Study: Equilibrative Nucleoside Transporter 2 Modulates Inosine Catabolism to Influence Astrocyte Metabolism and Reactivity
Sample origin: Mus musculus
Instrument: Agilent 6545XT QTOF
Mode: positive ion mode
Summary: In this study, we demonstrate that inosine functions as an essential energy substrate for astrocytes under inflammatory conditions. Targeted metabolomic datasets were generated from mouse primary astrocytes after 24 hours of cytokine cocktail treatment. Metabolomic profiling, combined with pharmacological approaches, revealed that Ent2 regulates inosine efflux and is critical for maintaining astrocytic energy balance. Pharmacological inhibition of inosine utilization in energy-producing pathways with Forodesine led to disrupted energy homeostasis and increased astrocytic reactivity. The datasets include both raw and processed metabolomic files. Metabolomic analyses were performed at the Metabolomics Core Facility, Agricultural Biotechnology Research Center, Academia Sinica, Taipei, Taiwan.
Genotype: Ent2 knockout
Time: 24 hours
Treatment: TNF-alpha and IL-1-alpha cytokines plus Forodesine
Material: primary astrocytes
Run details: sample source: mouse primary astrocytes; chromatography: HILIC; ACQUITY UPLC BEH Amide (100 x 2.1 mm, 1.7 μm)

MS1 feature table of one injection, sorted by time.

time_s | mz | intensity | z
279 | 143.154 | 7.1e2 | -
279 | 81.913 | 5.1e2 | -
279 | 303.025 | 2.6e2 | -
280 | 190.082 | 4.5e2 | -
281 | 181.109 | 1.1e3 | -
281 | 95.060 | 5.7e2 | -
281 | 198.087 | 5.5e2 | -
281 | 99.044 | 4.4e2 | -
281 | 109.076 | 4.3e2 | -
281 | 239.222 | 2.4e2 | -
281 | 70.065 | 9.7e2 | -
281 | 210.087 | 8.2e2 | -
281 | 111.079 | 4.4e2 | -
282 | 165.054 | 3.8e2 | -
282 | 245.113 | 1.1e3 | -
282 | 162.076 | 8.3e2 | -
283 | 98.975 | 6.7e2 | -
283 | 156.102 | 9.8e2 | -
284 | 153.091 | 3.5e2 | -
284 | 103.955 | 5.3e2 | -
284 | 354.779 | 5.2e2 | -
284 | 437.302 | 3.6e2 | -
285 | 178.873 | 9.5e2 | -
285 | 399.346 | 3.6e2 | -
285 | 121.064 | 3.2e2 | -
285 | 314.786 | 2.7e2 | -
285 | 108.080 | 4.2e2 | -
285 | 436.724 | 3.6e2 | -
286 | 420.750 | 4.6e2 | -
286 | 125.071 | 4.4e2 | -
286 | 139.051 | 3.0e2 | -
286 | 59.060 | 2.5e2 | -
287 | 249.108 | 8.1e2 | -
287 | 130.050 | 5.6e2 | -
287 | 120.065 | 5.4e2 | -
287 | 200.094 | 4.4e2 | -
287 | 404.776 | 4.2e2 | -
288 | 298.813 | 7.5e2 | -
288 | 266.864 | 3.4e2 | -
289 | 56.049 | 2.8e2 | -
289 | 79.054 | 3.7e2 | -
290 | 75.092 | 5.7e2 | -
290 | 437.301 | 2.8e2 | -
290 | 330.072 | 1.4e3 | -
290 | 463.958 | 9.2e2 | -
290 | 156.077 | 8.0e2 | -
290 | 179.049 | 8.0e2 | -
290 | 261.174 | 7.5e2 | -
290 | 130.159 | 5.4e2 | -
290 | 463.317 | 2.9e2 | -
291 | 447.984 | 9.7e2 | -
291 | 485.941 | 6.7e2 | -
291 | 523.895 | 3.7e2 | -
291 | 99.099 | 7.6e2 | -
291 | 436.138 | 7.5e2 | -
291 | 100.113 | 6.9e2 | -
291 | 222.053 | 4.0e2 | -
291 | 162.021 | 3.6e2 | -
291 | 501.913 | 3.3e2 | -
291 | 232.140 | 3.0e2 | -
292 | 184.180 | 3.5e2 | -
292 | 121.101 | 3.6e2 | -
293 | 95.060 | 2.8e2 | -
296 | 73.085 | 1.1e3 | -
296 | 138.066 | 6.0e2 | -
296 | 286.212 | 3.8e2 | -
296 | 436.724 | 3.5e2 | -
296 | 152.070 | 4.0e2 | -
296 | 246.181 | 3.8e2 | -
296 | 124.076 | 3.1e2 | -
296 | 471.102 | 3.1e2 | -
297 | 144.927 | 1.2e3 | -
297 | 162.899 | 5.3e2 | -
297 | 560.078 | 4.5e2 | -
298 | 202.179 | 5.6e2 | -
298 | 322.831 | 4.5e2 | -
298 | 121.065 | 3.1e2 | -
298 | 282.839 | 7.1e2 | -
299 | 338.805 | 6.5e2 | -
299 | 82.914 | 5.3e2 | -
299 | 420.750 | 4.7e2 | -
299 | 107.086 | 2.9e2 | -
299 | 123.116 | 2.9e2 | -
300 | 147.169 | 8.7e2 | -
300 | 112.076 | 4.2e2 | -
300 | 184.180 | 3.4e2 | -
300 | 137.096 | 2.8e2 | -
301 | 468.093 | 1.0e3 | -
301 | 426.047 | 9.6e2 | -
301 | 370.052 | 6.1e2 | -
301 | 408.007 | 4.4e2 | -
301 | 213.207 | 4.0e2 | -
301 | 116.126 | 2.9e2 | -
301 | 386.025 | 6.7e2 | -
301 | 119.035 | 4.4e2 | -
301 | 266.865 | 3.8e2 | -
301 | 95.060 | 3.2e2 | -
301 | 463.316 | 2.5e2 | -
302 | 515.154 | 5.3e2 | -
302 | 77.038 | 5.0e2 | -
302 | 200.094 | 4.8e2 | -
302 | 157.169 | 3.3e2 | -
304 | 125.107 | 1.2e3 | -
304 | 156.149 | 9.1e2 | -
304 | 79.054 | 4.4e2 | -
304 | 322.259 | 3.6e2 | -
305 | 463.317 | 4.0e2 | -
306 | 683.998 | 7.4e2 | -
306 | 333.195 | 6.1e2 | -
306 | 113.060 | 5.3e2 | -
306 | 652.051 | 4.9e2 | -
306 | 705.978 | 4.2e2 | -
306 | 668.024 | 1.1e3 | -
306 | 109.065 | 4.1e2 | -
306 | 102.055 | 3.0e2 | -
307 | 630.069 | 1.6e3 | -
307 | 123.055 | 1.2e3 | -
307 | 375.098 | 1.1e3 | -
307 | 320.218 | 7.1e2 | -
307 | 104.071 | 5.3e2 | -
307 | 446.134 | 4.0e2 | -
307 | 402.097 | 3.6e2 | -
307 | 182.081 | 3.5e2 | -
307 | 425.361 | 2.8e2 | -
307 | 337.142 | 2.7e2 | -
307 | 78.984 | 7.0e2 | -
307 | 122.081 | 6.7e2 | -
307 | 115.075 | 5.8e2 | -
307 | 702.068 | 4.4e2 | -
307 | 139.075 | 4.2e2 | -
307 | 100.076 | 3.9e2 | -
307 | 686.095 | 3.5e2 | -
307 | 156.076 | 2.8e2 | -
308 | 186.075 | 8.6e2 | -
308 | 196.867 | 7.8e2 | -
308 | 93.070 | 7.3e2 | -
308 | 103.086 | 4.0e2 | -
308 | 130.050 | 3.6e2 | -
308 | 180.894 | 3.1e2 | -
308 | 125.060 | 2.6e2 | -
308 | 465.332 | 2.6e2 | -
308 | 212.841 | 7.5e2 | -
308 | 437.302 | 4.2e2 | -
308 | 152.070 | 4.1e2 | -
309 | 58.065 | 1.5e3 | -
310 | 122.096 | 3.3e2 | -
310 | 75.091 | 4.7e2 | -
310 | 186.197 | 3.2e2 | -
311 | 198.196 | 1.5e3 | -
311 | 282.839 | 4.7e2 | -
311 | 266.865 | 3.5e2 | -
311 | 178.873 | 5.5e2 | -
311 | 298.813 | 4.1e2 | -
311 | 338.805 | 3.9e2 | -
311 | 213.208 | 3.7e2 | -
311 | 94.930 | 3.7e2 | -
311 | 251.981 | 3.1e2 | -
311 | 354.777 | 2.7e2 | -
311 | 184.180 | 2.7e2 | -
312 | 130.142 | 1.2e3 | -
312 | 144.927 | 1.1e3 | -
312 | 142.142 | 7.2e2 | -
312 | 103.955 | 6.0e2 | -
312 | 162.899 | 4.5e2 | -
312 | 322.830 | 3.9e2 | -
313 | 159.168 | 1.3e3 | -
313 | 112.051 | 1.2e3 | -
313 | 86.060 | 7.7e2 | -
313 | 109.064 | 6.1e2 | -
313 | 347.025 | 5.8e2 | -
313 | 90.110 | 5.1e2 | -
313 | 183.102 | 3.4e2 | -
314 | 511.094 | 8.8e2 | -
314 | 325.043 | 7.0e2 | -
314 | 384.980 | 7.0e2 | -
314 | 137.097 | 3.9e2 | -
314 | 107.086 | 3.3e2 | -
314 | 59.060 | 4.9e2 | -
314 | 251.160 | 3.9e2 | -
315 | 375.098 | 1.2e3 | -
315 | 527.068 | 7.3e2 | -
315 | 446.134 | 6.1e2 | -
315 | 490.224 | 5.3e2 | -
315 | 253.970 | 4.3e2 | -
315 | 389.902 | 2.7e2 | -
316 | 461.033 | 1.4e3 | -
316 | 634.113 | 1.4e3 | -
316 | 234.024 | 1.2e3 | -
316 | 194.032 | 1.1e3 | -
316 | 656.093 | 8.5e2 | -
316 | 184.073 | 7.3e2 | -
316 | 672.068 | 7.0e2 | -
316 | 227.125 | 4.9e2 | -
316 | 87.055 | 4.8e2 | -
316 | 694.049 | 4.7e2 | -
316 | 154.059 | 4.1e2 | -
316 | 337.141 | 3.4e2 | -
316 | 564.081 | 8.6e2 | -
316 | 98.000 | 6.5e2 | -
316 | 269.943 | 4.1e2 | -
316 | 170.033 | 3.7e2 | -
316 | 427.376 | 3.5e2 | -
316 | 174.896 | 3.1e2 | -
317 | 250.093 | 1.5e3 | -
317 | 548.107 | 8.6e2 | -
317 | 298.096 | 5.9e2 | -
317 | 121.101 | 5.2e2 | -
317 | 429.239 | 4.5e2 | -
317 | 402.096 | 4.1e2 | -
317 | 291.926 | 3.6e2 | -
317 | 196.877 | 6.4e2 | -
317 | 153.091 | 3.6e2 | -
318 | 155.070 | 4.1e2 | -
318 | 176.875 | 1.2e3 | -
318 | 144.927 | 8.1e2 | -
318 | 142.142 | 6.2e2 | -
318 | 109.075 | 3.4e2 | -
318 | 108.080 | 2.9e2 | -
319 | 91.054 | 5.1e2 | -
319 | 169.085 | 4.6e2 | -
320 | 324.059 | 1.5e3 | -
320 | 447.066 | 1.2e3 | -
320 | 112.051 | 1.2e3 | -
320 | 346.041 | 6.2e2 | -
320 | 362.014 | 6.1e2 | -
320 | 437.302 | 3.9e2 | -
321 | 697.100 | 7.6e2 | -
321 | 430.972 | 6.5e2 | -
321 | 446.947 | 6.4e2 | -
321 | 735.055 | 6.1e2 | -
321 | 357.124 | 5.4e2 | -
321 | 424.965 | 1.3e3 | -
321 | 393.017 | 5.8e2 | -
321 | 462.921 | 5.2e2 | -
321 | 100.076 | 3.4e2 | -
321 | 110.035 | 3.0e2 | -
322 | 97.028 | 1.2e3 | -
322 | 468.929 | 3.7e2 | -
322 | 122.097 | 3.3e2 | -
322 | 304.161 | 2.8e2 | -
322 | 85.065 | 2.8e2 | -
322 | 128.070 | 3.1e2 | -
323 | 129.101 | 3.1e2 | -
323 | 116.107 | 1.0e3 | -
323 | 116.071 | 7.7e2 | -
323 | 201.102 | 6.6e2 | -
323 | 124.086 | 4.4e2 | -
323 | 212.851 | 4.2e2 | -
323 | 427.377 | 3.2e2 | -
324 | 196.878 | 8.5e2 | -
324 | 200.094 | 4.3e2 | -
324 | 156.042 | 7.5e2 | -
324 | 139.051 | 4.8e2 | -
324 | 184.073 | 4.1e2 | -
324 | 165.054 | 2.7e2 | -
325 | 294.854 | 6.5e2 | -
325 | 278.880 | 5.2e2 | -
325 | 250.986 | 3.5e2 | -
325 | 174.896 | 8.9e2 | -
326 | 158.921 | 8.6e2 | -
326 | 142.947 | 5.4e2 | -
326 | 416.858 | 5.5e2 | -
326 | 454.814 | 3.3e2 | -
327 | 400.899 | 5.4e2 | -
327 | 98.985 | 1.4e3 | -
327 | 280.963 | 5.2e2 | -
328 | 356.075 | 9.3e2 | -
329 | 450.017 | 1.2e3 | -
329 | 348.070 | 7.7e2 | -
329 | 590.240 | 5.9e2 | -
329 | 512.039 | 5.7e2 | -
331 | 324.059 | 5.2e2 | -
331 | 276.155 | 2.6e2 | -
332 | 223.976 | 1.1e3 | -
332 | 299.940 | 4.2e2 | -
332 | 129.102 | 3.2e2 | -
333 | 137.096 | 4.0e2 | -
333 | 164.008 | 1.5e3 | -
333 | 179.982 | 1.4e3 | -
333 | 283.045 | 1.1e3 | -
333 | 305.026 | 1.0e3 | -
333 | 532.186 | 4.1e2 | -
333 | 342.982 | 3.5e2 | -
334 | 321.000 | 5.6e2 | -
334 | 120.966 | 5.4e2 | -
334 | 109.064 | 5.1e2 | -
334 | 201.963 | 1.2e3 | -
334 | 217.938 | 7.0e2 | -
334 | 85.065 | 3.1e2 | -
335 | 95.086 | 6.9e2 | -
335 | 182.081 | 5.0e2 | -
335 | 101.060 | 4.6e2 | -
335 | 132.076 | 4.4e2 | -
335 | 153.091 | 4.0e2 | -
335 | 277.103 | 3.8e2 | -
335 | 425.362 | 2.6e2 | -
335 | 128.070 | 3.8e2 | -
336 | 322.070 | 6.0e2 | -
336 | 185.990 | 4.0e2 | -
336 | 121.064 | 3.5e2 | -
336 | 84.045 | 9.4e2 | -
336 | 211.038 | 7.1e2 | -
336 | 130.050 | 6.8e2 | -
336 | 290.098 | 5.3e2 | -
336 | 103.955 | 5.0e2 | -
336 | 195.138 | 2.8e2 | -
337 | 378.035 | 5.5e2 | -
337 | 139.050 | 5.3e2 | -
337 | 91.054 | 4.0e2 | -
337 | 155.070 | 3.6e2 | -
337 | 103.086 | 3.0e2 | -
337 | 99.044 | 5.4e2 | -
337 | 251.982 | 4.7e2 | -
337 | 123.055 | 3.4e2 | -
338 | 346.127 | 5.4e2 | -
338 | 113.060 | 4.8e2 | -
338 | 138.066 | 4.5e2 | -
338 | 139.075 | 4.2e2 | -
338 | 399.346 | 5.2e2 | -
338 | 142.947 | 4.6e2 | -
338 | 158.921 | 4.3e2 | -
338 | 125.071 | 3.6e2 | -
339 | 201.102 | 6.7e2 | -
339 | 111.080 | 5.9e2 | -
339 | 169.086 | 4.1e2 | -
339 | 130.159 | 3.2e2 | -
339 | 294.854 | 5.4e2 | -
339 | 152.070 | 4.2e2 | -
339 | 55.054 | 3.4e2 | -
339 | 427.377 | 2.9e2 | -
339 | 212.851 | 2.8e2 | -
340 | 278.880 | 5.1e2 | -
340 | 109.064 | 5.0e2 | -
340 | 196.877 | 5.0e2 | -
340 | 291.129 | 1.2e3 | -
340 | 86.060 | 5.3e2 | -
340 | 111.044 | 4.0e2 | -
340 | 127.075 | 3.9e2 | -
340 | 122.081 | 3.9e2 | -
340 | 180.904 | 3.9e2 | -
341 | 78.984 | 4.4e2 | -
341 | 104.071 | 4.1e2 | -
341 | 100.076 | 3.9e2 | -
341 | 748.295 | 3.3e2 | -
341 | 107.086 | 3.3e2 | -
341 | 141.091 | 3.1e2 | -
341 | 112.112 | 2.7e2 | -
341 | 766.121 | 5.2e2 | -
341 | 109.101 | 5.0e2 | -
341 | 85.084 | 3.7e2 | -
342 | 109.075 | 3.5e2 | -
342 | 405.009 | 8.2e2 | -
342 | 79.054 | 4.6e2 | -
342 | 153.138 | 4.3e2 | -
343 | 366.053 | 8.6e2 | -
344 | 451.141 | 1.2e3 | -
344 | 342.018 | 7.2e2 | -
344 | 162.955 | 5.7e2 | -
344 | 357.962 | 4.0e2 | -
344 | 389.120 | 1.6e3 | -
344 | 405.095 | 1.0e3 | -
344 | 56.049 | 8.1e2 | -
344 | 469.152 | 7.0e2 | -
345 | 102.091 | 5.5e2 | -
345 | 326.013 | 5.4e2 | -
345 | 304.097 | 1.0e3 | -
345 | 341.988 | 9.5e2 | -
345 | 604.256 | 5.0e2 | -
346 | 287.089 | 9.2e2 | -
346 | 244.039 | 7.1e2 | -
346 | 59.060 | 4.6e2 | -
346 | 158.950 | 4.5e2 | -
347 | 290.146 | 4.9e2 | -
347 | 771.632 | 7.3e2 | -
347 | 1028.504 | 6.8e2 | -
347 | 771.379 | 5.9e2 | 2
347 | 1028.839 | 4.1e2 | -
347 | 103.086 | 3.4e2 | -
348 | 109.064 | 3.7e2 | -
349 | 174.896 | 4.4e2 | -
349 | 152.070 | 2.6e2 | -
349 | 143.154 | 4.2e2 | -
349 | 132.076 | 4.1e2 | -
350 | 109.076 | 3.1e2 | -
350 | 215.223 | 1.4e3 | -
350 | 129.138 | 1.1e3 | -
350 | 116.071 | 8.9e2 | -
350 | 146.165 | 6.1e2 | -
350 | 180.904 | 5.6e2 | -
350 | 103.955 | 4.4e2 | -
350 | 142.947 | 3.6e2 | -
350 | 212.851 | 3.5e2 | -
350 | 124.085 | 3.0e2 | -
351 | 743.084 | 9.4e2 | 3
351 | 112.112 | 7.7e2 | -
351 | 196.877 | 6.8e2 | -
351 | 153.138 | 3.9e2 | -
351 | 123.055 | 2.9e2 | -
351 | 726.151 | 9.7e2 | -
351 | 122.081 | 4.5e2 | -
